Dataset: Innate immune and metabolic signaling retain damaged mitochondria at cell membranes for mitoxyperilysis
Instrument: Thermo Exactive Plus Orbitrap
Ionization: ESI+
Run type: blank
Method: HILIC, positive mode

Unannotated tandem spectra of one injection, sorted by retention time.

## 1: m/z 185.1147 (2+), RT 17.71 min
50.7801 [1]
54.6944 [1]
55.3579 [1]
57.0972 [1]
58.0831 [1]
60.0618 [1]
60.9826 [1]
62.6738 [1]
65.9461 [1]
86.5934 [1]
91.6212 [4]
102.5679 [1]
110.1788 [1]
114.1095 [1]
116.0429 [1]
116.1421 [1]
122.8793 [1]
124.0850 [1]
149.3243 [1]
153.5204 [1]
185.1148 [100]

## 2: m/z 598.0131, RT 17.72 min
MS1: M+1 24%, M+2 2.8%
104.9923 [100]
105.9956 [16]
186.9954 [81]
187.9987 [31]
268.9981 [9]
270.0015 [7]

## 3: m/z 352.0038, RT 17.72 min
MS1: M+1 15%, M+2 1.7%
104.9923 [100]
105.9957 [33]
186.9954 [10]
187.9987 [8]

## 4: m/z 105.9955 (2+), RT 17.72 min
50.1172 [7]
57.1101 [8]
59.8354 [8]
60.5017 [6]
61.7228 [6]
64.9273 [14]
70.4694 [8]
72.0444 [19]
78.1531 [9]
83.5704 [7]
89.8788 [7]
91.6220 [100]
93.1310 [8]
105.9957 [17]

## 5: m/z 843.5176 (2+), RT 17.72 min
186.9951 [67]
268.9977 [100]
270.0009 [6]

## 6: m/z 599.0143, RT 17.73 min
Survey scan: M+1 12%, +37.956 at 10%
104.9923 [100]
105.9956 [10]
106.9965 [12]
186.9954 [75]
187.9987 [15]
188.9996 [24]
268.9980 [8]
271.0026 [5]

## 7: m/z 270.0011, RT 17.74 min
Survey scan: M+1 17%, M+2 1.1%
104.9923 [100]
105.9957 [51]

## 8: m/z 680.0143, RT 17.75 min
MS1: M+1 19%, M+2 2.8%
104.9923 [68]
105.9956 [9]
186.9953 [100]
187.9987 [32]
268.9980 [26]
270.0014 [15]

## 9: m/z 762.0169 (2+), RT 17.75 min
104.9923 [66]
105.9956 [8]
186.9953 [100]
187.9987 [27]
268.9980 [38]
270.0014 [16]

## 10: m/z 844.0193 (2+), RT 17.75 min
104.9922 [51]
105.9955 [5]
186.9953 [100]
187.9986 [22]
268.9979 [61]
270.0013 [22]

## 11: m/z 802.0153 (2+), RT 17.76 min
186.9954 [68]
268.9980 [100]
433.0041 [6]

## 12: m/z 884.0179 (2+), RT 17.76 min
186.9954 [55]
268.9980 [100]
351.0009 [4]
433.0042 [9]

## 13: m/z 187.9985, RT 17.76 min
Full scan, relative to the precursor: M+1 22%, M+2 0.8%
104.9923 [100]
105.9957 [96]

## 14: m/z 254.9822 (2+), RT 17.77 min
90.9767 [23]
104.9923 [100]

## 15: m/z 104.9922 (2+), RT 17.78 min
50.5787 [7]
52.1003 [8]
52.4694 [8]
58.0510 [10]
63.5700 [8]
63.9738 [8]
63.9757 [8]
76.2073 [9]
82.2435 [10]
91.6214 [100]
106.6323 [9]
117.9745 [9]
118.4781 [10]

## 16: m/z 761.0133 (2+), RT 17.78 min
104.9923 [56]
186.9953 [100]
268.9980 [42]

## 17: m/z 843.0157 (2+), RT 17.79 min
186.9954 [64]
268.9980 [100]

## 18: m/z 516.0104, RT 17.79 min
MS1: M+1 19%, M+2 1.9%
104.9923 [100]
105.9956 [20]
186.9954 [58]
187.9987 [27]

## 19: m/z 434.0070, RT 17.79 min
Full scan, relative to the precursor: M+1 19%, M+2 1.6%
104.9923 [100]
105.9957 [24]
186.9954 [16]
187.9988 [11]

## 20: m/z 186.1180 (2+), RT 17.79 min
60.1142 [1]
64.2097 [1]
72.4290 [1]
84.6359 [1]
95.6829 [1]
118.7411 [1]
141.3010 [1]
182.0904 [1]
183.1732 [1]
186.1183 [100]
196.9120 [1]
200.8313 [1]
202.4710 [1]
203.0188 [1]

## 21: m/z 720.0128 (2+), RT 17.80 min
104.9923 [56]
186.9953 [97]
268.9980 [100]

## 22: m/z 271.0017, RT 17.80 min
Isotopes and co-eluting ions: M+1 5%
104.9923 [100]
105.9957 [11]
106.9965 [45]

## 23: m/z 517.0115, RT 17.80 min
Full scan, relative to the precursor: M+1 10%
104.9923 [100]
105.9957 [10]
106.9965 [16]
186.9954 [51]
187.9988 [11]
188.9996 [22]

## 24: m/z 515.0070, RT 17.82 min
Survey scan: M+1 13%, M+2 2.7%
104.9923 [100]
186.9954 [69]
268.9981 [4]

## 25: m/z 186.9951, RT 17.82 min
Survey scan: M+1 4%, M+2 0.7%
104.9923 [100]

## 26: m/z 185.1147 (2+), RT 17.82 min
54.4297 [1]
54.8976 [1]
55.8934 [1]
57.2169 [1]
59.5673 [1]
64.2593 [1]
65.6371 [1]
67.0917 [1]
70.8049 [1]
71.5863 [1]
79.8353 [1]
91.6214 [5]
96.0695 [1]
102.5530 [1]
102.6142 [1]
105.6999 [1]
106.4945 [1]
119.1270 [1]
129.9623 [1]
185.1148 [100]

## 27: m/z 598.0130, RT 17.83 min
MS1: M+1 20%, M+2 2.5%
104.9923 [100]
105.9956 [16]
186.9954 [83]
187.9987 [32]
268.9981 [8]
270.0015 [7]

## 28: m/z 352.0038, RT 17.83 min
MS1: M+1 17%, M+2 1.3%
104.9923 [100]
105.9957 [32]
186.9954 [9]
187.9988 [7]

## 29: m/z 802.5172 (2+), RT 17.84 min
186.9954 [71]
187.9987 [4]
268.9980 [100]
270.0014 [9]
433.0041 [5]

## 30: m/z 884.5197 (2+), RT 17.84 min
186.9954 [58]
268.9980 [100]
270.0014 [9]
351.0009 [5]
433.0042 [9]

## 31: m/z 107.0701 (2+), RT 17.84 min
89.0597 [100]

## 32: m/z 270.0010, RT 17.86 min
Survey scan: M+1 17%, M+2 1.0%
104.9924 [100]
105.9957 [49]

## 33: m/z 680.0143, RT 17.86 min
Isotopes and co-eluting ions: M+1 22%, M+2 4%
104.9923 [66]
105.9956 [8]
186.9954 [100]
187.9987 [32]
268.9980 [26]
270.0014 [15]

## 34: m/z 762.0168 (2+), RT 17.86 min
105.9956 [4]
186.9953 [100]
187.9986 [27]
268.9979 [79]
270.0013 [35]

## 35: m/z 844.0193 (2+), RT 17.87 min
186.9954 [70]
187.9987 [16]
268.9981 [100]
270.0014 [36]

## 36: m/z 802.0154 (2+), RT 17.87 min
186.9954 [67]
268.9981 [100]
433.0042 [6]

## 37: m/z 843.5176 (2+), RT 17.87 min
186.9953 [67]
268.9980 [100]
270.0014 [6]

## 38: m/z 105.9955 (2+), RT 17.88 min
60.5965 [12]
62.2517 [11]
63.5610 [10]
64.9273 [14]
72.0445 [100]
73.5361 [11]
78.3493 [12]
83.0981 [14]
86.0671 [12]
94.2608 [15]
105.9957 [15]
108.0164 [13]
116.9362 [14]
120.6127 [12]
121.7031 [14]

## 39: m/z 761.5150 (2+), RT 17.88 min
104.9923 [40]
186.9954 [100]
187.9987 [5]
268.9980 [85]
270.0015 [7]

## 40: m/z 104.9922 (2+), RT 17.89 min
52.7113 [8]
53.7176 [6]
53.9266 [6]
59.6590 [9]
60.2077 [9]
65.5065 [7]
67.2046 [8]
77.3226 [8]
91.6220 [100]
95.6565 [9]
99.9181 [8]

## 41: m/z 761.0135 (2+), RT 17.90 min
104.9922 [57]
186.9953 [100]
268.9979 [43]

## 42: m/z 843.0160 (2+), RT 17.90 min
104.9922 [44]
186.9953 [100]
268.9979 [67]

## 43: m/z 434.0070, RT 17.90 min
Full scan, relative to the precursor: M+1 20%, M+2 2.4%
104.9923 [100]
105.9957 [23]
186.9954 [17]
187.9988 [10]

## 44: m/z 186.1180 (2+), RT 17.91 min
50.2420 [1]
50.9037 [1]
50.9400 [1]
51.1718 [1]
56.1562 [1]
59.8804 [1]
65.9969 [1]
66.7597 [1]
70.8715 [1]
74.0546 [1]
79.1709 [1]
81.4770 [1]
99.6680 [1]
103.7233 [1]
118.7236 [1]
122.3500 [1]
131.8231 [1]
133.8934 [1]
150.2329 [1]
172.6710 [1]
175.3357 [1]
186.1182 [100]

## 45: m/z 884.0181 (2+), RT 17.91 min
186.9953 [56]
268.9980 [100]
351.0009 [4]
433.0041 [9]

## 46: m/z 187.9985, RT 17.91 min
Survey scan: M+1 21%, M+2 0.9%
104.9923 [98]
105.9957 [100]

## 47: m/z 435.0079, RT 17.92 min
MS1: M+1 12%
104.9923 [100]
105.9957 [11]
106.9965 [21]
186.9954 [15]
188.9996 [9]

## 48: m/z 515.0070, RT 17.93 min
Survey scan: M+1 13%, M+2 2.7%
104.9923 [100]
186.9954 [71]
268.9980 [4]

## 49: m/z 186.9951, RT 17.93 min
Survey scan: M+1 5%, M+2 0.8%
104.9923 [100]

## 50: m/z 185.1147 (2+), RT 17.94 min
56.2582 [1]
62.3032 [1]
63.0394 [1]
65.3671 [1]
66.0369 [1]
77.1286 [1]
78.3247 [1]
78.3850 [1]
86.9253 [1]
88.7646 [1]
91.6215 [5]
92.4109 [1]
101.7198 [1]
150.8646 [1]
185.1149 [100]
196.9024 [1]

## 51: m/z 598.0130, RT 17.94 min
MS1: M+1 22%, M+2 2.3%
104.9923 [100]
105.9956 [17]
186.9954 [81]
187.9987 [34]
268.9981 [9]
270.0014 [7]
